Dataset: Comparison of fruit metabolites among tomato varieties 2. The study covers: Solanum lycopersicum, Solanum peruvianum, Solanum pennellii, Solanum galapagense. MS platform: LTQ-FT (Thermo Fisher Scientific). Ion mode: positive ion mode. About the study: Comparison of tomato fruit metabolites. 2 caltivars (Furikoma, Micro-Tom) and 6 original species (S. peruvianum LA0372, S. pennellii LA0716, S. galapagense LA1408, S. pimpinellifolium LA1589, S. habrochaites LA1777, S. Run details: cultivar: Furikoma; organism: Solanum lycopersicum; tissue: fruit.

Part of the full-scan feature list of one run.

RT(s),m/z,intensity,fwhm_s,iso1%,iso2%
3131,610.246,5.3e3,16,-,-
3131,810.438,5.2e3,14,-,-
3133,780.539,1.5e4,41,-,-
3133,266.233,1.3e4,43,-,-
3133,1159.759,1.2e4,9,-,-
3133,1095.863,9.5e3,36,-,-
3133,380.043,5.7e3,29,-,-
3135,785.575,5.4e3,29,-,-
3137,1390.857,1.8e4,92,99,71
3137,610.262,6.6e3,12,-,-
3138,378.040,3.6e4,45,-,-
3138,309.999,1.8e4,12,-,-
3138,783.609,6.2e3,34,-,-
3138,378.020,6.1e3,22,-,-
3138,611.277,5.2e3,29,-,-
3138,607.255,5.0e3,14,-,-
3144,308.001,2.0e4,43,-,-
3145,1094.862,1.1e4,52,-,-
3145,311.996,7.8e3,45,-,-
3151,381.037,1.9e4,32,-,-
3151,540.449,8.0e3,24,-,-
3151,1393.867,7.3e3,15,-,-
3151,610.306,7.1e3,32,-,-
3151,810.438,5.5e3,13,-,-
3153,382.030,1.3e4,55,-,-
3153,540.605,5.8e3,22,-,-
3155,1159.756,8.4e3,54,-,-
3158,553.264,1.0e4,51,-,-
3158,1142.667,1.0e4,26,-,-
3158,235.176,7.5e3,15,-,-
3158,782.503,5.6e3,25,-,-
3160,309.998,1.8e4,27,-,-
3160,1119.689,6.7e3,43,-,-
3160,378.020,6.2e3,54,-,-
3160,818.917,5.8e3,11,-,-
3162,617.423,8.4e3,13,-,-
3162,599.412,7.8e3,25,-,-
3165,1225.801,8.4e3,15,-,-
3165,1118.685,7.7e3,54,-,-
3165,235.175,7.1e3,39,-,-
3167,1253.539,1.3e4,50,-,-
3167,452.396,7.9e3,20,-,-
3167,376.050,5.9e3,22,-,-
3169,381.037,2.4e4,28,-,-
3169,1160.760,6.8e3,35,-,-
3171,1226.804,7.3e3,16,-,-
3171,380.042,7.0e3,26,-,-
3174,308.001,2.3e4,46,-,-
3174,1254.545,8.4e3,27,-,-
3174,1139.696,3.5e3,15,-,-
3176,540.940,6.7e3,31,-,-
3176,376.023,5.9e3,81,-,-
3176,871.579,4.5e3,15,-,-
3180,237.188,7.3e3,17,-,-
3184,1141.666,2.3e4,144,-,-
3184,1123.607,6.3e3,13,-,-
3184,611.277,5.9e3,30,-,-
3186,742.544,7.5e3,15,-,-
3186,1103.710,4.9e3,13,-,-
3188,609.239,5.8e3,51,-,-
3189,309.998,1.9e4,11,-,-
3189,810.438,9.3e3,39,63,-
3189,249.206,7.0e3,23,-,-
3191,540.448,7.7e3,25,-,-
3191,415.199,6.5e3,21,-,-
3193,378.039,3.6e4,57,-,-
3197,784.606,6.5e3,31,-,-
3197,607.255,5.6e3,28,-,-
3199,309.998,2.2e4,12,-,-
3199,382.030,1.1e4,17,-,-
3201,610.297,1.2e4,74,-,-
3201,1139.582,6.4e3,17,-,-
3201,610.214,4.2e3,27,-,-
3201,540.624,3.8e3,10,-,-
3203,496.422,5.6e3,14,-,-
3209,1124.646,1.6e4,130,-,-
3209,1126.694,8.6e3,37,-,-
3209,1102.663,6.5e3,39,-,-
3211,309.998,2.0e4,10,-,-
3211,380.041,6.5e3,78,-,-
3211,617.503,6.2e3,38,-,-
3211,469.348,5.4e3,35,-,-
3213,381.036,1.8e4,37,-,-
3215,452.396,8.3e3,25,-,-
3215,802.556,8.2e3,47,-,-
3219,469.356,3.2e4,667,31,-
3219,817.526,9.9e3,41,-,-
3222,617.516,3.2e4,41,39,-
3222,1200.705,7.5e3,24,-,-
3222,378.020,4.3e3,16,-,-
3224,382.030,1.2e4,34,-,-
3226,801.553,2.0e4,38,-,-
3226,782.553,1.6e4,38,-,-
3226,810.596,3.9e3,24,-,-
3228,779.572,2.6e4,37,-,-
3228,308.001,1.8e4,12,-,-
3228,1200.202,9.4e3,40,-,-
3228,1125.647,8.6e3,121,-,-
3228,540.604,6.3e3,53,-,-
3228,798.542,5.4e3,12,-,-
